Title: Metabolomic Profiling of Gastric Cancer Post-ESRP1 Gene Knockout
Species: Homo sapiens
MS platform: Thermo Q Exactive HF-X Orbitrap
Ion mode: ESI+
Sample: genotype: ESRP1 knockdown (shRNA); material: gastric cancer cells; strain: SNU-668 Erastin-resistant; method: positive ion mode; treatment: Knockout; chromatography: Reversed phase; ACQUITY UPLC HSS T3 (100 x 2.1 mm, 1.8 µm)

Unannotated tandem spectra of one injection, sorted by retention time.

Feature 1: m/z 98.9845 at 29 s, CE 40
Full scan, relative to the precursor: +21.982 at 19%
strong (>30%): 98.984
weak (<5%): 80.974 81.070

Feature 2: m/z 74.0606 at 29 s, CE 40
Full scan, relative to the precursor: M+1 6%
strong (>30%): 74.060 56.050 57.034
weak (<5%): 71.030

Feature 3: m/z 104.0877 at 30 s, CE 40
strong (>30%): 60.081
medium (5-30%): 58.066
weak (<5%): 59.074

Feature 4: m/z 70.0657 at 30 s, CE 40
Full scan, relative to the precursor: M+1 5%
strong (>30%): 70.066
weak (<5%): 68.050

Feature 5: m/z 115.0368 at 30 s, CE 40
strong (>30%): 70.066

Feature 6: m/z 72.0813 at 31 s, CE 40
strong (>30%): 55.055 72.081
medium (5-30%): 57.058
weak (<5%): 53.039 56.050 56.058

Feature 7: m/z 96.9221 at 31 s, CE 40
strong (>30%): 96.922 70.066
medium (5-30%): 79.054 70.029 55.055

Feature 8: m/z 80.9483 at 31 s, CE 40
strong (>30%): 80.948 79.055
medium (5-30%): 53.039 54.034

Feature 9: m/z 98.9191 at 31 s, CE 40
strong (>30%): 98.920 80.974 81.070 72.045

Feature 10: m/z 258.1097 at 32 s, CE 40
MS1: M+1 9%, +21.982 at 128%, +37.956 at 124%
strong (>30%): 104.107 258.109
medium (5-30%): 125.000 86.097 184.073 60.081
weak (<5%): 105.111

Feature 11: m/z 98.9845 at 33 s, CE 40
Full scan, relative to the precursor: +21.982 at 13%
strong (>30%): 98.984
weak (<5%): 80.974 81.070

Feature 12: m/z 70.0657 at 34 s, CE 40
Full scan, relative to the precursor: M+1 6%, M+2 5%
strong (>30%): 70.066
weak (<5%): 68.050

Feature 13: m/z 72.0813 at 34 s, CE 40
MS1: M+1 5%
strong (>30%): 55.055 72.081 57.058
medium (5-30%): 53.039 56.050
weak (<5%): 56.058

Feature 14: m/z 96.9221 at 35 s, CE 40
strong (>30%): 96.922 69.071 70.066 79.055 55.055 56.965 69.034 55.019
medium (5-30%): 70.029

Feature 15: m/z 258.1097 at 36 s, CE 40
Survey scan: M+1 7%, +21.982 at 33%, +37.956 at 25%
strong (>30%): 104.107 258.109
medium (5-30%): 125.000 86.097 184.073 60.081
weak (<5%): 105.111

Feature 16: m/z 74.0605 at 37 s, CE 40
strong (>30%): 74.060
medium (5-30%): 56.050 57.034
weak (<5%): 57.062 71.030 56.965

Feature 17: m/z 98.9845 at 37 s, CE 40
strong (>30%): 98.984
weak (<5%): 80.974 81.070

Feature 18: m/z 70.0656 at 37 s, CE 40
strong (>30%): 70.066
weak (<5%): 68.050 56.026

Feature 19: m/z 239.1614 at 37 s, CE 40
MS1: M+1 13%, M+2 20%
strong (>30%): 239.160
medium (5-30%): 180.902 136.076
weak (<5%): 112.894

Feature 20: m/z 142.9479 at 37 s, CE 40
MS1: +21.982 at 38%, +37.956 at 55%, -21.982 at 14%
strong (>30%): 124.937 58.066 142.948 113.029 84.045 98.059 84.081 126.037 98.097 72.082

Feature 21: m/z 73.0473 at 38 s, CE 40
strong (>30%): 55.055 73.047 56.058 56.050
medium (5-30%): 61.011 57.034 58.061 57.058 62.990
weak (<5%): 55.018

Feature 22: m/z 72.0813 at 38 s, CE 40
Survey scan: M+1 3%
strong (>30%): 55.055 72.081
medium (5-30%): 57.058
weak (<5%): 53.039 56.050 56.058

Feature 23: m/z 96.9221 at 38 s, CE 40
strong (>30%): 79.054 69.070 69.034 55.055 56.966 70.066
medium (5-30%): 96.922

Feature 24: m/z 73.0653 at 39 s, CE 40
strong (>30%): 55.055 56.058 73.065
medium (5-30%): 56.050 61.011 58.061 57.034 62.990 57.058 55.018

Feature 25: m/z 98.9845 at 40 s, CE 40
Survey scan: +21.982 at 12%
strong (>30%): 98.984
weak (<5%): 81.070 80.974 79.054

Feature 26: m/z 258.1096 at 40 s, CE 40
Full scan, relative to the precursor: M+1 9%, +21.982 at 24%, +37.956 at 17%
strong (>30%): 104.107 258.109
medium (5-30%): 125.000 86.097 184.072 60.081
weak (<5%): 98.984 84.080

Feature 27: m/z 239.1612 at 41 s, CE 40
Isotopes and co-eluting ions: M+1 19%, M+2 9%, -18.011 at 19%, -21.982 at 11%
strong (>30%): 239.162
medium (5-30%): 136.077 210.157 197.766
weak (<5%): 180.903

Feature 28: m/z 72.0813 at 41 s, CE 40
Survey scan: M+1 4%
strong (>30%): 55.055 72.081
medium (5-30%): 57.058
weak (<5%): 53.039 56.050 56.058

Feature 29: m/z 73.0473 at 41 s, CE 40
strong (>30%): 55.055 56.058 73.047
medium (5-30%): 56.050 58.061 61.011 57.058 57.034
weak (<5%): 62.990 55.019

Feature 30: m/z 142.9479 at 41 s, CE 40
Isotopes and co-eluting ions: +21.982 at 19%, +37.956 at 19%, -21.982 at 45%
strong (>30%): 98.060 84.081 84.045 70.065

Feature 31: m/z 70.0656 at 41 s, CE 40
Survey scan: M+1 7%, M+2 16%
strong (>30%): 70.066
weak (<5%): 68.050 56.026 53.003

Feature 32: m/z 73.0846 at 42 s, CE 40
strong (>30%): 56.058 55.055 73.085
medium (5-30%): 61.011 58.061 62.990
weak (<5%): 57.034 57.058 55.018 53.039

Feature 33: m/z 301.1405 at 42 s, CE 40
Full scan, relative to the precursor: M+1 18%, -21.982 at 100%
strong (>30%): 301.139 182.990
medium (5-30%): 228.994 70.065 156.975 201.001 210.984 164.980 216.877 138.964

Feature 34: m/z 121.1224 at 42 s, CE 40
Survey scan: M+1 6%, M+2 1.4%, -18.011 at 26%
strong (>30%): 93.070 65.039 91.055 76.022 58.996 103.054 105.070 95.049 79.055
medium (5-30%): 107.073

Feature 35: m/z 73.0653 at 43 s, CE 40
strong (>30%): 55.055 56.058 73.065
medium (5-30%): 61.011 58.061 56.050 57.058
weak (<5%): 55.018 57.034 53.039

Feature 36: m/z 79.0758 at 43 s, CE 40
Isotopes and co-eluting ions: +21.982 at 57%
strong (>30%): 53.039 63.998
medium (5-30%): 77.039 61.011 53.003 51.023

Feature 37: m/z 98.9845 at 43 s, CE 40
strong (>30%): 98.984
weak (<5%): 81.070 80.974

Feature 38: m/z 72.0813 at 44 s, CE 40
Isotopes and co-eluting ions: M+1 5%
strong (>30%): 55.055 72.081
medium (5-30%): 57.058
weak (<5%): 56.050 53.039 56.058

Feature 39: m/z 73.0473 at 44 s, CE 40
strong (>30%): 55.055 73.047 56.058
medium (5-30%): 61.011 56.050 57.034 55.018 58.061 57.058 62.990

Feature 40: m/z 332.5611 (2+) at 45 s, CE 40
strong (>30%): 123.055 136.061
medium (5-30%): 97.029 124.039 428.036 70.065 106.028 124.058
weak (<5%): 232.081 314.082

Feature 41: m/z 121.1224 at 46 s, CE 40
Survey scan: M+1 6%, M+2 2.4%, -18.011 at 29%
strong (>30%): 93.070 103.055 65.039 91.054 76.022 79.054 95.049

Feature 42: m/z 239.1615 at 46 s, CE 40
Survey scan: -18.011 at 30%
strong (>30%): 239.160
medium (5-30%): 97.029
weak (<5%): 110.899 156.972 152.057

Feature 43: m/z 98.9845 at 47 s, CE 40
strong (>30%): 98.984
weak (<5%): 81.070 80.974 79.055 71.050

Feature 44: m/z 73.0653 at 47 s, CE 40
strong (>30%): 55.055 73.065
medium (5-30%): 56.058 61.011 56.050 55.019 71.030 57.034
weak (<5%): 58.042 53.039

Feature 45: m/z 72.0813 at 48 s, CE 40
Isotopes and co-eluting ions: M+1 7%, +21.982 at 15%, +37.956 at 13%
strong (>30%): 55.055 72.081
medium (5-30%): 57.058
weak (<5%): 53.039 56.058 56.050

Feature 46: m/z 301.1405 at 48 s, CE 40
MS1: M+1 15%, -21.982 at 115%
strong (>30%): 301.140
medium (5-30%): 70.066 182.991 228.995 156.974
weak (<5%): 182.116

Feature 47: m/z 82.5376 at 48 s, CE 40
strong (>30%): 55.055 71.029 62.024
medium (5-30%): 72.028
weak (<5%): 63.023 53.039 53.003

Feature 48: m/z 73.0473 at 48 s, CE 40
strong (>30%): 55.055 73.047
medium (5-30%): 56.058 61.011 56.050 71.029 57.034
weak (<5%): 55.019 58.061 62.990

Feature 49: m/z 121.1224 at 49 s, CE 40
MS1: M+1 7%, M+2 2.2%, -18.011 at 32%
strong (>30%): 93.070 103.055 76.022 91.054 65.039 95.049 58.996

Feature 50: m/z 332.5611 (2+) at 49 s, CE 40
strong (>30%): 123.055 136.062
medium (5-30%): 97.029 428.033 124.059 232.082 70.066 80.049
weak (<5%): 124.040 137.064

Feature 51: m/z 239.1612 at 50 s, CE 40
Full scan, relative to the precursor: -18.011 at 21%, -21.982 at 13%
strong (>30%): 239.160
medium (5-30%): 136.075 70.066 80.087 180.903

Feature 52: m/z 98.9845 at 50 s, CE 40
strong (>30%): 98.984
weak (<5%): 81.070 80.974 79.054

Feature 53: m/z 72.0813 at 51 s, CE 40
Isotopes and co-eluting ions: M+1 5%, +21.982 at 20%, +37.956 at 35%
strong (>30%): 55.055 72.081
medium (5-30%): 57.058
weak (<5%): 61.011 56.050 53.039

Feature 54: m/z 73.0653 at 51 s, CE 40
strong (>30%): 55.055 73.065
medium (5-30%): 61.011 56.058 56.050 71.030 57.034 55.018 62.990
weak (<5%): 53.039

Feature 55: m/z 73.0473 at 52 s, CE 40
strong (>30%): 55.055 73.047
medium (5-30%): 61.011 56.050 71.029 56.058 57.034 62.990
weak (<5%): 55.018 62.024

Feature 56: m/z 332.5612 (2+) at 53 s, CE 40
strong (>30%): 123.055 136.062
medium (5-30%): 70.065 97.028 215.000 124.058 196.988 84.081 498.791 86.097

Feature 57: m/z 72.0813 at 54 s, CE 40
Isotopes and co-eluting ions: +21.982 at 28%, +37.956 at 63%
strong (>30%): 55.055 72.081
medium (5-30%): 57.058 61.011
weak (<5%): 53.039

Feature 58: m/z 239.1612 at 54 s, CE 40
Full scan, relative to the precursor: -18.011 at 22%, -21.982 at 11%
strong (>30%): 239.162
medium (5-30%): 170.029 136.074 70.066 229.045 73.047 220.999 129.102

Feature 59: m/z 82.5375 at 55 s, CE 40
strong (>30%): 71.030 55.055 62.024
medium (5-30%): 72.028
weak (<5%): 80.035 63.023

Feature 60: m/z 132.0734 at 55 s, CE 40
strong (>30%): 86.097
medium (5-30%): 69.070 87.100
weak (<5%): 90.055

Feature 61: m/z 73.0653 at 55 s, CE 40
strong (>30%): 55.055 73.065
medium (5-30%): 71.029 61.011 56.050 56.058 62.024 57.034 62.990 55.019

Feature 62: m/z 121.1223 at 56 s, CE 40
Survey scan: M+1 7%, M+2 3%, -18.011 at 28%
strong (>30%): 103.055 93.070 91.054 65.039 76.022 53.039 77.038 58.996
medium (5-30%): 107.073

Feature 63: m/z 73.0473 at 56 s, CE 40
strong (>30%): 55.055 73.047
medium (5-30%): 71.030 61.011 56.050 56.058 57.034 62.024 55.018 53.039

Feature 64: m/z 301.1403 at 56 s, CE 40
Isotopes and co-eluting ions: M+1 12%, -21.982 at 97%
strong (>30%): 301.140 70.066
medium (5-30%): 214.179 156.974 180.902 116.055 52.898

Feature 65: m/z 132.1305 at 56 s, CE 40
strong (>30%): 86.097
medium (5-30%): 87.100 69.070

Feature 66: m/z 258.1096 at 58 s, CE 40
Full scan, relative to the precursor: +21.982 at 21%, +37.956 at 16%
strong (>30%): 104.107 258.110
medium (5-30%): 125.000 86.097 184.073 60.082 70.066
weak (<5%): 105.111 84.045

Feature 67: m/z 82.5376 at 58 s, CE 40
strong (>30%): 71.030 62.024 55.055
medium (5-30%): 72.028
weak (<5%): 63.023 80.034

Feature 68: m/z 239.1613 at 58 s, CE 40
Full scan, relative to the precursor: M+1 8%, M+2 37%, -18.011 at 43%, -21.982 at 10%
strong (>30%): 239.160
medium (5-30%): 211.031 136.075 229.041 156.976 221.018 233.879 152.029

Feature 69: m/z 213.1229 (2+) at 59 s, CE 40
strong (>30%): 70.066 213.123
medium (5-30%): 116.070
weak (<5%): 127.087 272.170

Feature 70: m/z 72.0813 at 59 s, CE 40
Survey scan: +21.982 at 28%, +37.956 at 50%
strong (>30%): 55.055 72.081
medium (5-30%): 57.058
weak (<5%): 61.011 55.018 53.039 56.050

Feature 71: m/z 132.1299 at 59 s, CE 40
strong (>30%): 86.097
medium (5-30%): 69.070 87.100

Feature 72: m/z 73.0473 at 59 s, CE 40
strong (>30%): 55.055 73.047
medium (5-30%): 71.030 61.011 56.050 56.058 57.034 62.024 55.018
weak (<5%): 53.039

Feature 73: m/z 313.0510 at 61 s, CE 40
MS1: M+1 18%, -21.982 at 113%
strong (>30%): 313.049 171.025 225.036
medium (5-30%): 199.018 213.035 207.024 189.035 153.014 181.009 237.034

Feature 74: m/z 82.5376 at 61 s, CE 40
strong (>30%): 71.030 62.024 55.055
medium (5-30%): 72.028
weak (<5%): 63.023 80.035

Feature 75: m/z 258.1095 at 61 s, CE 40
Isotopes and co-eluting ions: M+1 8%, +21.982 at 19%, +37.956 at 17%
strong (>30%): 104.107 258.109
medium (5-30%): 125.000 86.097 184.073 60.081
weak (<5%): 105.110

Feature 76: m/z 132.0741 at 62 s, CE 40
strong (>30%): 86.097
medium (5-30%): 87.100 69.070

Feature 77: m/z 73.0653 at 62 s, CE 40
strong (>30%): 55.055 73.065
medium (5-30%): 56.050 61.011 71.030 56.058 57.034 55.018 62.025 62.990

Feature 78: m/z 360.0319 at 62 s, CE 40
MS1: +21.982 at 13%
strong (>30%): 360.029 70.066 315.137
medium (5-30%): 185.061 251.864 192.896

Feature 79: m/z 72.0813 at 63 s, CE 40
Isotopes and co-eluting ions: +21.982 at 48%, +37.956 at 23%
strong (>30%): 55.055 72.081
medium (5-30%): 57.058 61.011 53.039
weak (<5%): 55.018

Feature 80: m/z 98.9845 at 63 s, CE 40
strong (>30%): 98.984
weak (<5%): 80.974 81.070 79.055 71.050

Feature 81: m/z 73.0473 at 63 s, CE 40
strong (>30%): 55.055 73.047
medium (5-30%): 56.050 61.011 71.029 56.058 62.024 57.034 53.039
weak (<5%): 55.019

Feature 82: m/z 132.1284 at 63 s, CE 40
strong (>30%): 86.097
medium (5-30%): 87.100 69.070

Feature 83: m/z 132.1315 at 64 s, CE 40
strong (>30%): 86.097
medium (5-30%): 87.100 69.070

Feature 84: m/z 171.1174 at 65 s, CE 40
strong (>30%): 125.112
medium (5-30%): 124.106 126.115 171.116 87.994
weak (<5%): 106.005 88.991 109.101 107.001 67.055

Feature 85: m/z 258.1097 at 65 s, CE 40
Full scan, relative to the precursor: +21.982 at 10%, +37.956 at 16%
strong (>30%): 104.107 258.110
medium (5-30%): 125.000 86.097 184.073 60.081
weak (<5%): 105.110 98.984

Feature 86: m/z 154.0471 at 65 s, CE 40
strong (>30%): 154.045 136.930 72.937 70.065 67.055 131.019 113.963 111.038
medium (5-30%): 109.101 118.066

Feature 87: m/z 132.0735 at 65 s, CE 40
strong (>30%): 86.097
medium (5-30%): 87.100 69.070

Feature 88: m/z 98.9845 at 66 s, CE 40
strong (>30%): 98.984
weak (<5%): 81.070 80.974 79.054 55.055

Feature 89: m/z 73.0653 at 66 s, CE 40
strong (>30%): 55.055 73.065
medium (5-30%): 71.029 61.011 56.050 55.019 56.058 57.034 62.024
weak (<5%): 58.042

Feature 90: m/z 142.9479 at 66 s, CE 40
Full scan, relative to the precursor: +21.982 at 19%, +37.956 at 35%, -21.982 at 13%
strong (>30%): 98.096

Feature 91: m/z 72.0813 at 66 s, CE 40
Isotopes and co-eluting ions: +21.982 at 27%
strong (>30%): 55.055 72.081
medium (5-30%): 57.058 61.011
weak (<5%): 53.039 55.018

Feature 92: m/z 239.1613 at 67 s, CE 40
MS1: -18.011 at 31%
strong (>30%): 239.162
medium (5-30%): 136.076 180.903 54.984

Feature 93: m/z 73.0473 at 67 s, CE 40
strong (>30%): 55.055 73.047
medium (5-30%): 61.011 71.029 56.050 56.058 62.990 57.034
weak (<5%): 62.024 53.039

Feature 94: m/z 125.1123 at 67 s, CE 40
strong (>30%): 125.112
medium (5-30%): 84.960 106.073 107.080 108.044
weak (<5%): 97.095

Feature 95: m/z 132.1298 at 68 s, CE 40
strong (>30%): 86.097
medium (5-30%): 87.100

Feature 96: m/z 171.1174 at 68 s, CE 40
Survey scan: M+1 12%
strong (>30%): 125.112
medium (5-30%): 124.106 126.115
weak (<5%): 171.116 107.001 107.079 88.990 106.004 100.076 109.101

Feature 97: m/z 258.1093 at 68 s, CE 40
strong (>30%): 104.107 258.109
medium (5-30%): 125.000 86.097 184.073 60.081
weak (<5%): 105.110

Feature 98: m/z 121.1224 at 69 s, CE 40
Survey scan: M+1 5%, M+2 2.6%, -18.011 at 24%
strong (>30%): 93.070 104.058 91.055 65.039 103.054 77.039 79.054 58.996

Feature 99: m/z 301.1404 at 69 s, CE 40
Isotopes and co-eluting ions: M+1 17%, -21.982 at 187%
strong (>30%): 301.140
medium (5-30%): 70.065 216.883 180.901 226.752

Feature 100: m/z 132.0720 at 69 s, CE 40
strong (>30%): 86.097
medium (5-30%): 87.100
